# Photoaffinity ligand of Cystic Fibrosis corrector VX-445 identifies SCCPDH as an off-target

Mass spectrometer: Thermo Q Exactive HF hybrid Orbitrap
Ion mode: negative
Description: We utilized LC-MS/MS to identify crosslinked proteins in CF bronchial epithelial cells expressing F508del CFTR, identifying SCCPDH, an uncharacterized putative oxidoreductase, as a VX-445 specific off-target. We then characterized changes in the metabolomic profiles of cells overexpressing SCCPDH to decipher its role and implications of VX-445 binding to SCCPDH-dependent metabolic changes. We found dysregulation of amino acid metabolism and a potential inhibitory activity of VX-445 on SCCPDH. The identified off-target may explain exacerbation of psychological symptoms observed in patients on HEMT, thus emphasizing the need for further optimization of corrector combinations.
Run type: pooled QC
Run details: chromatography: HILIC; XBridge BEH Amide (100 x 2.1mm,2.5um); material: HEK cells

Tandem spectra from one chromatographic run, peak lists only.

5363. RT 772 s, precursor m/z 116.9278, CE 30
[60.4472,2.6%]
[77.5176,2.2%]
[95.3904,2.3%]
[99.9259,25.4%]
[116.9278,100.0%]

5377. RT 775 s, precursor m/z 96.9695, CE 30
[78.9591,100.0%]
[96.9696,10.0%]

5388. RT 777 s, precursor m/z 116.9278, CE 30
[51.6943,2.9%]
[83.4517,2.8%]
[85.4020,2.3%]
[99.9258,26.9%]
[114.5079,2.4%]
[116.9278,100.0%]

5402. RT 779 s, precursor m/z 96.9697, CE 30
[78.9591,100.0%]
[96.9696,10.3%]

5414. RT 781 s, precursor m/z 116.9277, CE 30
[57.1161,2.9%]
[62.5538,3.0%]
[72.8439,2.6%]
[85.7057,3.1%]
[99.9257,28.1%]
[102.5378,2.5%]
[105.1516,2.9%]
[116.9278,100.0%]

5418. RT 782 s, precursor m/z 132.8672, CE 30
[50.8575,4.8%]
[126.0022,5.8%]
[132.8670,100.0%]

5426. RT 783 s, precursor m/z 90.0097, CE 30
[66.5131,3.5%]
[69.5433,3.1%]
[90.0098,100.0%]

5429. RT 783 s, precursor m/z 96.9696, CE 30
[78.9591,100.0%]
[96.9696,10.0%]

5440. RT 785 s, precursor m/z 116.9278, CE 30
[58.9666,2.6%]
[72.4298,2.8%]
[94.1332,3.1%]
[99.9258,25.7%]
[116.9279,100.0%]

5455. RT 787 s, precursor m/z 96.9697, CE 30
[78.9590,100.0%]
[96.9696,10.5%]

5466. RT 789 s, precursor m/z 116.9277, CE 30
[86.6183,2.9%]
[99.9259,28.2%]
[116.9278,100.0%]

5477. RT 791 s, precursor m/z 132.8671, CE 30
[60.1120,4.9%]
[67.7174,4.9%]
[132.8672,100.0%]

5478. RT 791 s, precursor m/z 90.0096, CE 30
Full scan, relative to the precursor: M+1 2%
[57.0342,2.7%]
[58.8716,2.7%]
[77.0456,3.1%]
[90.0098,100.0%]

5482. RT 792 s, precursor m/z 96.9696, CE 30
[78.9591,100.0%]
[96.9696,9.3%]

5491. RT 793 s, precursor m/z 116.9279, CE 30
[85.2251,2.8%]
[98.4030,2.6%]
[99.9257,26.2%]
[100.5070,2.8%]
[105.8341,2.8%]
[112.9197,2.9%]
[116.9278,100.0%]

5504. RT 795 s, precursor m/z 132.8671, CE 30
[51.5355,5.2%]
[51.7329,5.6%]
[56.1038,6.3%]
[57.4150,5.9%]
[58.0998,5.4%]
[110.4732,5.8%]
[124.0379,5.5%]
[130.4404,5.5%]
[132.8672,100.0%]

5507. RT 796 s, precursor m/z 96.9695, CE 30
[78.9591,100.0%]
[96.9697,10.2%]

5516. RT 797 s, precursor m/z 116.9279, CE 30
[92.1739,2.4%]
[97.6316,2.3%]
[99.9258,28.3%]
[116.9277,100.0%]

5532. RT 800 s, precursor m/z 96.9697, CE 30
[78.9588,100.0%]
[96.9694,11.1%]

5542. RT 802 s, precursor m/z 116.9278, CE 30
[55.9627,2.6%]
[56.7486,2.9%]
[99.9257,26.4%]
[116.9279,100.0%]

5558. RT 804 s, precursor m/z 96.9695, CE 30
[78.9590,100.0%]
[96.9696,9.3%]

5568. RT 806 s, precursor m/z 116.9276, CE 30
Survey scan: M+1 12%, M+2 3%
[63.5942,2.9%]
[69.5334,2.4%]
[70.7647,2.5%]
[88.8945,2.4%]
[99.9257,24.5%]
[106.7583,2.5%]
[116.9279,100.0%]

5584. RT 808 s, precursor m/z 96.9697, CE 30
[78.9591,100.0%]
[96.9697,10.1%]

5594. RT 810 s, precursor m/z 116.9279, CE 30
[50.9637,2.5%]
[99.9258,25.8%]
[109.0193,2.5%]
[116.9278,100.0%]

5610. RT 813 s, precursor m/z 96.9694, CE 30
[78.9590,100.0%]
[96.9696,10.0%]

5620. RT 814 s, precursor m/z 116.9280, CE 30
[67.5558,2.1%]
[70.6935,2.9%]
[77.3517,2.8%]
[99.9259,24.2%]
[116.9279,100.0%]

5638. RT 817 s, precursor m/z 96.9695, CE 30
[78.9591,100.0%]
[96.9696,10.2%]

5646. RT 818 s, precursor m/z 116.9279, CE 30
[55.2206,3.6%]
[60.5925,3.1%]
[60.7534,2.6%]
[61.9141,2.8%]
[99.9259,26.3%]
[113.3565,2.7%]
[116.9279,100.0%]

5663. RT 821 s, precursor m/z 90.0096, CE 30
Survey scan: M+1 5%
[71.2711,3.0%]
[90.0097,100.0%]

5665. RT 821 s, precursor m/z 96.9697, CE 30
[78.9591,100.0%]
[96.9696,10.5%]
